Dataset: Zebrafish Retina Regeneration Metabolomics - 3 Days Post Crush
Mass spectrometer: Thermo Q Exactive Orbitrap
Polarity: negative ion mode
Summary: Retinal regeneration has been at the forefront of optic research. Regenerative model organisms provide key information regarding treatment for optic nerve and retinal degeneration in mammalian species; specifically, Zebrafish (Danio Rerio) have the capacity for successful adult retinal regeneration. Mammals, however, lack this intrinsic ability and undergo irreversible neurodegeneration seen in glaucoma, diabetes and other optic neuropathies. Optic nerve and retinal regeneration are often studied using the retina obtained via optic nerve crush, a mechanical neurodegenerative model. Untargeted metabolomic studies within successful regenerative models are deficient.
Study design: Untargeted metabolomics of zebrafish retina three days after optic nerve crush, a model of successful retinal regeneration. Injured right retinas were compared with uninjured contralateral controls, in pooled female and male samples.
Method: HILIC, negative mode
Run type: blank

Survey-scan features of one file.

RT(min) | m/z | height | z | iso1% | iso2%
11.53 | 147.029 | 3.3e4 | - | - | -
11.53 | 632.774 | 3.0e4 | - | - | -
11.54 | 370.924 | 2.5e5 | - | - | -
11.54 | 238.836 | 1.5e5 | - | - | -
11.54 | 352.858 | 1.3e5 | - | - | -
11.54 | 247.171 | 3.2e4 | - | - | -
11.54 | 225.062 | 3.0e4 | - | - | -
11.56 | 512.839 | 2.3e5 | 1 | 31 | -
11.56 | 572.806 | 1.4e5 | 1 | 49 | 30
11.56 | 313.899 | 1.2e5 | - | - | -
11.56 | 452.873 | 9.6e4 | - | - | -
11.56 | 452.818 | 4.1e4 | - | - | -
11.56 | 360.880 | 3.9e4 | - | - | -
11.56 | 373.866 | 3.7e4 | - | - | -
11.56 | 472.826 | 3.2e4 | - | - | -
11.56 | 166.012 | 3.1e4 | - | - | -
11.56 | 650.784 | 2.9e4 | - | - | -
11.56 | 420.847 | 2.6e4 | - | - | -
11.58 | 117.925 | 4.1e4 | - | - | -
11.58 | 450.821 | 3.6e4 | - | - | -
11.58 | 632.828 | 3.4e4 | - | - | -
11.58 | 173.045 | 2.7e4 | - | - | -
11.60 | 470.829 | 1.1e5 | - | - | -
11.60 | 494.829 | 1.1e5 | - | - | -
11.60 | 368.861 | 4.4e4 | - | - | -
11.60 | 410.818 | 4.2e4 | - | - | -
11.60 | 536.876 | 2.5e4 | - | - | -
11.60 | 432.833 | 2.4e4 | - | - | -
11.60 | 184.934 | 2.4e4 | - | - | -
11.61 | 435.862 | 1.3e5 | - | - | -
11.61 | 332.885 | 9.1e4 | - | - | -
11.61 | 514.836 | 5.7e4 | - | - | -
11.61 | 199.097 | 4.4e4 | - | - | -
11.61 | 170.833 | 3.3e4 | - | - | -
11.61 | 476.909 | 3.3e4 | - | - | -
11.61 | 208.098 | 3.2e4 | - | - | -
11.63 | 350.851 | 9.1e4 | - | - | -
11.63 | 392.852 | 6.9e4 | - | - | -
11.65 | 295.888 | 5.8e4 | - | - | -
11.65 | 336.936 | 4.0e4 | - | - | -
11.65 | 252.884 | 3.9e4 | - | - | -
11.65 | 254.907 | 3.6e4 | - | - | -
11.65 | 86.024 | 2.8e4 | - | - | -
11.67 | 334.939 | 2.3e5 | - | - | -
11.67 | 294.896 | 4.9e4 | - | - | -
11.67 | 434.807 | 3.4e4 | - | - | -
11.67 | 163.039 | 2.7e4 | - | - | -
11.68 | 393.905 | 6.1e4 | - | - | -
11.68 | 352.848 | 3.8e4 | - | - | -
11.70 | 312.907 | 1.3e5 | - | - | -
11.70 | 436.859 | 8.6e4 | - | - | -
11.70 | 221.182 | 4.6e4 | - | - | -
11.70 | 232.931 | 3.5e4 | - | - | -
11.70 | 207.114 | 2.9e4 | - | - | -
11.72 | 294.943 | 1.5e5 | - | - | -
11.72 | 258.958 | 5.5e4 | - | - | -
11.72 | 314.896 | 4.4e4 | - | - | -
11.72 | 372.921 | 4.1e4 | - | - | -
11.72 | 187.134 | 3.0e4 | - | - | -
11.74 | 141.020 | 4.1e4 | - | - | -
11.74 | 255.961 | 3.2e4 | - | - | -
11.75 | 101.023 | 2.4e5 | - | - | -
11.75 | 174.954 | 2.1e5 | - | - | -
11.75 | 461.016 | 4.8e4 | - | - | -
11.75 | 197.154 | 4.5e4 | - | - | -
11.75 | 339.797 | 4.4e4 | - | - | -
11.75 | 183.102 | 4.2e4 | - | - | -
11.75 | 336.797 | 4.2e4 | - | - | -
11.75 | 377.870 | 3.7e4 | - | - | -
11.75 | 257.240 | 3.3e4 | - | - | -
11.77 | 294.832 | 2.4e5 | 1 | 23 | -
11.77 | 196.994 | 1.5e5 | - | - | -
11.77 | 144.045 | 7.2e4 | - | - | -
11.77 | 371.923 | 5.7e4 | - | - | -
11.77 | 335.939 | 4.8e4 | - | - | -
11.77 | 498.971 | 4.8e4 | - | - | -
11.77 | 191.119 | 4.5e4 | - | - | -
11.77 | 203.155 | 4.5e4 | - | - | -
11.77 | 338.965 | 4.0e4 | - | - | -
11.77 | 186.158 | 3.6e4 | - | - | -
11.77 | 301.072 | 3.3e4 | - | - | -
11.77 | 310.893 | 3.3e4 | - | - | -
11.79 | 310.957 | 2.2e5 | - | - | -
11.79 | 293.946 | 2.0e5 | - | - | -
11.79 | 158.934 | 1.2e5 | - | - | -
11.79 | 374.950 | 7.8e4 | - | - | -
11.79 | 278.931 | 7.1e4 | - | - | -
11.79 | 166.014 | 6.7e4 | - | - | -
11.79 | 352.225 | 6.5e4 | - | - | -
11.79 | 147.029 | 5.3e4 | - | - | -
11.79 | 122.024 | 4.5e4 | - | - | -
11.79 | 203.056 | 4.1e4 | - | - | -
11.79 | 134.080 | 4.1e4 | - | - | -
11.79 | 394.903 | 3.5e4 | - | - | -
11.81 | 152.043 | 4.9e4 | - | - | -
11.81 | 116.024 | 3.8e4 | - | - | -
11.81 | 139.944 | 3.6e4 | - | - | -
11.82 | 161.942 | 4.8e4 | - | - | -
11.82 | 207.946 | 4.4e4 | - | - | -
11.82 | 190.859 | 3.3e4 | - | - | -
